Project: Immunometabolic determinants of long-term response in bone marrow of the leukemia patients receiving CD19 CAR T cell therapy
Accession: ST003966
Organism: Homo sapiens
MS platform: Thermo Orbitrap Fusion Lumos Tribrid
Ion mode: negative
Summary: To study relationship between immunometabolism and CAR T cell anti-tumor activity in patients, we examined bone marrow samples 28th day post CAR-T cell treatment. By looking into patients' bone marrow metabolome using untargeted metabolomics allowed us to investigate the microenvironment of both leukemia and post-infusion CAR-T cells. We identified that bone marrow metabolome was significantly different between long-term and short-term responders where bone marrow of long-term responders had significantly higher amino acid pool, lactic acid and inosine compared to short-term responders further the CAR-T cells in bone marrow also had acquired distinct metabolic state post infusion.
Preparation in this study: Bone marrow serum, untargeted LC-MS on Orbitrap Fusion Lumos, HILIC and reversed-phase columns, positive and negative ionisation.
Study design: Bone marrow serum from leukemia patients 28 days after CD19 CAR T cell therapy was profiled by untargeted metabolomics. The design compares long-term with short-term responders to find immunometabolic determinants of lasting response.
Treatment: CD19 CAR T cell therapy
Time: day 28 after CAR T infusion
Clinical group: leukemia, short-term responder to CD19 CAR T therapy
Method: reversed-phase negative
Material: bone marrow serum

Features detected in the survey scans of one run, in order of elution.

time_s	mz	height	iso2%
554	429.0177	7.9e5	-
554	313.2387	7.5e5	-
554	417.0367	4.6e5	-
554	475.0398	4.4e5	-
554	435.0453	2.4e5	-
554	457.0493	2.2e5	-
555	271.1914	8.6e5	-
555	420.9927	6.3e5	-
555	369.0165	6.2e5	-
555	449.0433	4.8e5	-
555	443.0335	4.5e5	-
555	312.1722	3.9e5	-
555	565.0320	3.4e5	-
555	378.9834	3.0e5	-
556	285.2071	1.0e6	-
556	401.0230	6.8e5	-
556	382.9953	8.3e5	-
556	394.9953	8.1e5	-
556	283.1913	5.5e5	-
556	294.9822	5.4e5	-
556	521.0434	4.1e5	-
556	447.0459	2.6e5	-
557	424.9867	4.3e5	-
557	453.0365	4.2e5	-
557	473.0432	3.9e5	-
557	571.0220	3.1e5	-
557	445.0489	2.8e5	-
558	248.9960	6.9e5	-
558	433.0299	5.4e5	-
558	463.0397	4.6e5	-
558	455.0337	4.5e5	-
558	531.0467	3.8e5	-
558	413.0423	3.5e5	-
558	392.9800	3.5e5	-
558	575.0153	3.1e5	-
558	392.9984	8.6e5	-
559	407.0142	7.6e5	-
559	375.0262	4.7e5	-
559	493.0496	4.1e5	-
559	415.0389	3.4e5	-
559	431.0524	3.0e5	-
559	564.3310	3.0e5	-
559	405.0359	2.8e5	-
559	595.0226	2.7e5	-
559	477.0551	2.4e5	-
560	421.0296	5.5e5	-
560	423.0274	5.0e5	-
560	581.0445	2.7e5	-
560	609.0387	2.4e5	-
560	587.0151	2.3e5	-
560	352.9855	6.2e5	-
560	471.2424	4.3e5	-
560	555.0470	2.7e5	-
561	439.0205	7.8e5	-
561	493.0304	7.0e5	-
561	340.9849	6.5e5	-
561	768.5538	2.9e5	-
561	261.9141	2.5e5	-
561	435.0453	2.4e5	-
561	409.0116	7.4e5	-
561	178.2978	5.9e5	-
561	231.9317	4.7e5	-
561	320.9790	3.9e5	-
561	484.9868	2.4e5	-
562	372.9912	1.1e6	-
562	360.9919	6.3e5	-
562	388.9857	5.3e5	-
562	400.9864	4.5e5	-
562	575.0349	3.1e5	-
563	419.0141	9.1e5	-
563	431.0329	6.4e5	-
563	368.9793	3.9e5	-
563	497.0610	3.4e5	-
563	541.0509	3.1e5	-
563	573.0374	3.2e5	-
564	448.9866	4.1e5	-
564	366.9827	2.7e5	-
565	488.9989	7.2e5	-
565	495.0458	4.6e5	-
565	509.0437	3.9e5	-
566	599.3210	7.8e5	-
566	411.0268	5.7e5	-
566	507.0460	3.3e5	-
566	455.0523	2.3e5	-
566	506.9892	3.3e5	-
567	465.0550	3.9e5	-
567	414.9830	2.7e5	-
567	548.9994	2.2e5	-
567	452.9986	8.6e5	-
567	432.9926	8.1e5	-
567	464.9988	7.9e5	-
567	491.0337	6.4e5	-
567	494.3254	5.7e5	-
567	555.3501	5.0e5	-
567	410.9898	4.9e5	-
567	524.9990	4.5e5	-
567	441.0367	4.3e5	-
567	505.0496	3.5e5	-
567	428.9804	2.5e5	-
568	469.2269	1.2e6	-
568	511.0207	7.7e5	-
568	483.0274	5.8e5	-
568	412.9864	4.6e5	-
568	436.9866	4.3e5	-
568	537.0378	3.4e5	-
568	236.9793	3.2e5	-
568	529.0677	3.2e5	-
568	538.9958	3.0e5	-
569	531.0271	7.1e5	-
569	404.9988	7.1e5	-
569	444.9927	6.5e5	-
569	465.0370	4.8e5	-
569	523.0402	4.7e5	-
569	482.9891	4.6e5	-
569	525.0370	4.2e5	-
569	599.0348	4.1e5	-
569	589.0315	4.1e5	-
569	497.0428	4.1e5	-
569	573.0183	4.0e5	-
569	450.9831	3.7e5	-
569	526.9956	3.3e5	-
569	494.9892	3.0e5	-
569	595.0224	2.9e5	-
569	515.0335	5.1e5	-
569	571.0408	4.4e5	-
569	481.0496	3.9e5	-
569	487.0403	3.5e5	-
569	460.9866	3.1e5	-
570	469.0113	8.3e5	-
570	437.0050	8.2e5	-
570	489.0176	7.5e5	-
570	471.0270	6.9e5	-
570	459.0273	6.9e5	-
570	461.0243	6.8e5	-
570	533.0244	4.8e5	-
570	545.0432	4.1e5	-
570	551.0153	4.0e5	-
570	577.0112	3.4e5	-
570	485.0432	3.2e5	-
570	306.9823	2.9e5	-
570	846.5861	9.5e5	-
570	451.0207	7.9e5	-
570	457.0304	7.1e5	-
570	309.2074	6.9e5	-
570	513.0363	6.3e5	-
570	470.9891	5.2e5	-
570	503.0337	5.1e5	-
570	446.9896	4.5e5	-
570	364.9855	4.2e5	-
570	527.0521	3.5e5	-
570	535.0401	3.4e5	-
570	471.0459	3.2e5	-
570	571.0216	3.1e5	-
570	571.0019	3.0e5	-
570	130.9925	2.9e5	-
570	445.0487	2.8e5	-
570	438.9833	2.7e5	-
570	393.0354	2.6e5	-
571	285.2070	1.0e6	-
572	541.0503	3.0e5	-
572	218.9883	2.2e5	-
573	463.3070	3.0e5	-
573	591.0278	2.7e5	-
574	479.3381	6.6e5	-
575	390.9830	3.4e5	-
576	422.9899	4.4e5	-
576	553.0310	3.8e5	-
576	291.1603	9.5e5	-
576	499.0402	5.7e5	-
576	458.9894	4.0e5	-
576	236.9793	2.8e5	-
576	513.0558	2.7e5	-
577	567.0080	3.4e5	-
577	571.0406	3.0e5	-
578	502.9954	5.2e5	-
578	555.0284	4.4e5	-
578	563.0533	3.7e5	-
578	257.0033	2.7e5	-
578	205.0092	2.6e5	-
578	104.9290	2.5e5	-
578	526.3516	9.9e5	-
578	487.3279	8.4e5	-
578	514.9956	4.2e5	-
578	492.9927	3.9e5	-
578	466.3304	3.9e5	-
578	504.9927	3.4e5	-
578	565.0310	3.3e5	-
578	555.0466	3.2e5	-
578	307.0187	2.6e5	-
579	525.0559	3.9e5	-
579	595.3858	6.5e5	-
579	847.5898	5.2e5	-
579	512.2995	4.5e5	-
579	581.0442	3.6e5	-
579	116.9957	2.5e5	-
580	875.4937	2.8e5	-
581	595.0224	3.6e5	-
581	435.3120	3.3e5	-
582	242.9866	6.6e5	-
582	571.0211	4.1e5	-
582	609.0384	3.2e5	-
582	773.5821	5.0e5	-
582	535.0018	4.5e5	-
582	871.5511	4.0e5	-
582	793.5358	3.0e5	-
582	154.9926	2.3e5	-
583	526.2941	1.2e6	-
583	687.5452	5.4e5	-
583	347.1629	5.1e5	-
583	587.0347	2.6e5	-
583	536.9988	2.5e5	-
583	270.9813	2.4e5	-
583	313.2387	2.4e5	-
583	245.1030	2.3e5	-
583	529.0673	3.2e5	-
583	575.0343	3.0e5	-
583	788.5445	2.3e5	-
584	547.0019	3.4e5	-
585	480.9710	3.1e5	-
585	770.5702	4.6e5	-
585	876.5762	2.9e5	-
585	875.4940	2.8e5	-
585	811.5697	2.2e5	-
586	528.2639	1.2e6	-
586	745.5528	5.5e5	-
587	426.9830	2.8e5	-
587	565.0306	2.7e5	-
588	283.0797	1.0e6	-
588	744.5525	6.4e5	-
588	529.2671	4.2e5	-
588	557.0049	3.2e5	-
588	575.0533	3.8e5	-
588	129.9363	3.6e5	-
588	591.0278	3.0e5	-
589	188.9978	2.4e5	-
589	502.2939	1.0e6	-
589	421.0292	2.2e5	-
590	617.0255	3.2e5	-
590	775.5329	2.4e5	-
590	629.0247	2.4e5	-
591	424.9868	2.7e5	-
591	587.0346	2.5e5	-
591	548.9991	2.3e5	-
591	257.0032	2.3e5	-
591	568.2659	1.1e6	-
591	600.2041	7.5e5	-
591	178.2951	7.3e5	-
591	749.5747	3.6e5	-
591	526.9957	2.5e5	-
591	414.9831	2.4e5	-
591	557.0626	2.3e5	-
592	383.2802	4.5e5	-
592	313.2388	2.8e5	-
592	786.5662	3.3e5	-
592	453.0363	2.3e5	-
593	818.5539	6.3e5	-
593	563.0532	2.5e5	-
593	395.0327	2.5e5	-
594	576.2039	1.3e6	-
594	579.2025	1.2e6	-
594	578.2040	8.5e5	-
594	279.2328	7.2e5	-
594	553.0500	2.8e5	-
594	565.0307	2.5e5	-
594	421.0295	2.4e5	-
594	481.3537	1.0e6	-
594	591.0279	2.6e5	-
594	575.0342	2.6e5	-
594	448.9864	2.6e5	-
594	265.0101	2.4e5	-
594	531.0464	2.3e5	-
595	221.1547	1.2e6	-
595	552.3675	7.9e5	-
595	777.5487	6.0e5	-
595	894.5481	3.9e5	-
595	492.9928	2.4e5	-
595	337.2386	3.5e5	-
595	492.3463	2.9e5	-
595	415.2165	2.8e5	-
595	121.0444	2.8e5	-
596	819.5570	3.6e5	-
596	372.1428	3.6e5	-
596	245.0036	2.2e5	-
597	458.9894	2.9e5	-
597	609.0383	2.8e5	-
598	874.4909	5.2e5	-
598	816.5348	3.8e5	-
598	400.9871	2.7e5	-
598	129.0557	2.6e5	-
598	746.5555	2.3e5	-
598	896.5618	2.1e5	-
599	192.9288	1.2e6	-
599	812.5814	7.0e5	-
599	792.5325	6.9e5	-
599	857.6095	5.8e5	-
599	778.5569	2.9e5	-
599	313.2388	8.6e5	-
599	838.5968	7.5e5	-
599	844.5701	6.0e5	-
599	606.3031	3.0e5	-
599	186.9988	2.3e5	-
601	148.9188	4.0e5	-
601	173.9262	3.1e5	-
601	619.0217	2.5e5	-
601	775.5329	2.4e5	-
601	579.0079	2.3e5	-
601	116.9209	2.2e5	-
601	743.5434	1.0e6	-
601	806.5820	8.5e5	-
601	297.2437	6.1e5	-
601	148.9390	3.7e5	-
601	590.3375	3.5e5	-
601	793.5360	3.4e5	-
601	953.4991	2.6e5	-
601	257.0033	2.6e5	-
601	587.0349	2.5e5	-
601	436.9866	2.3e5	-
601	473.0431	2.2e5	-
601	443.0334	2.2e5	-
602	870.5477	7.9e5	-
602	349.2386	4.4e5	-
602	839.6004	3.8e5	-
602	325.2386	3.5e5	-
602	820.5614	2.8e5	-
602	246.9813	2.5e5	-
602	190.9282	2.4e5	-
602	631.0412	2.2e5	-
602	571.0405	2.7e5	-
603	552.3099	1.3e6	-
603	832.5992	7.8e5	-
603	593.0242	2.6e5	-
603	265.0103	2.4e5	-
603	537.0378	2.2e5	-
603	481.3537	8.8e5	-
603	801.5487	8.4e5	-
603	766.5398	7.4e5	-
603	452.2787	6.1e5	-
603	825.5487	5.2e5	-
603	607.0215	3.2e5	-
603	817.5807	2.2e5	-
604	951.4910	7.0e5	-
604	774.5297	5.7e5	-
604	483.3691	4.0e5	-
604	104.9290	2.9e5	-
604	251.0958	2.5e5	-
605	880.6049	4.4e5	-
605	573.0377	2.9e5	-
605	495.0458	2.7e5	-
605	477.3226	2.9e5	-
605	453.3226	2.6e5	-
605	976.4970	2.4e5	-
606	621.0375	2.8e5	-
606	768.5543	4.8e5	-
606	121.0444	2.8e5	-
606	282.9811	2.8e5	-
606	521.0437	2.6e5	-
606	531.0464	2.4e5	-
606	435.1461	2.4e5	-
607	876.5765	3.0e5	-
607	342.9828	2.4e5	-
607	233.0040	2.3e5	-
608	216.9895	2.6e5	-
608	541.0505	2.4e5	-
608	363.2541	6.8e5	-
608	319.2644	6.2e5	-
608	767.5433	3.6e5	-
608	173.9262	2.7e5	-
608	351.2540	2.5e5	-
608	277.0098	2.4e5	-
608	424.9867	2.3e5	-
609	776.5451	1.2e6	-
609	656.3192	1.0e6	-
609	824.5455	9.0e5	-
609	578.3023	8.6e5	-
609	736.2622	8.3e5	-
609	737.2617	7.5e5	-
609	339.2542	7.5e5	-
609	660.2620	7.1e5	-
609	285.1260	4.8e5	-
609	816.5766	3.9e5	-
609	595.0219	3.9e5	-
609	369.1541	3.9e5	-
609	775.5965	3.2e5	-
609	583.0206	2.1e5	-
609	293.1792	3.3e5	-
609	691.2553	3.2e5	-
609	581.0052	2.6e5	-
609	575.0343	2.2e5	-
612	950.4909	5.1e5	-
612	312.1723	4.0e5	-
612	435.3121	2.1e5	-
612	193.9267	1.3e6	-
612	149.9369	1.2e6	-
612	342.8552	9.4e5	-
612	878.5917	9.0e5	-
612	102.9335	6.6e5	-
612	845.5735	3.8e5	-
612	502.9957	2.8e5	-
613	146.9234	9.5e5	-
613	340.8595	7.5e5	-
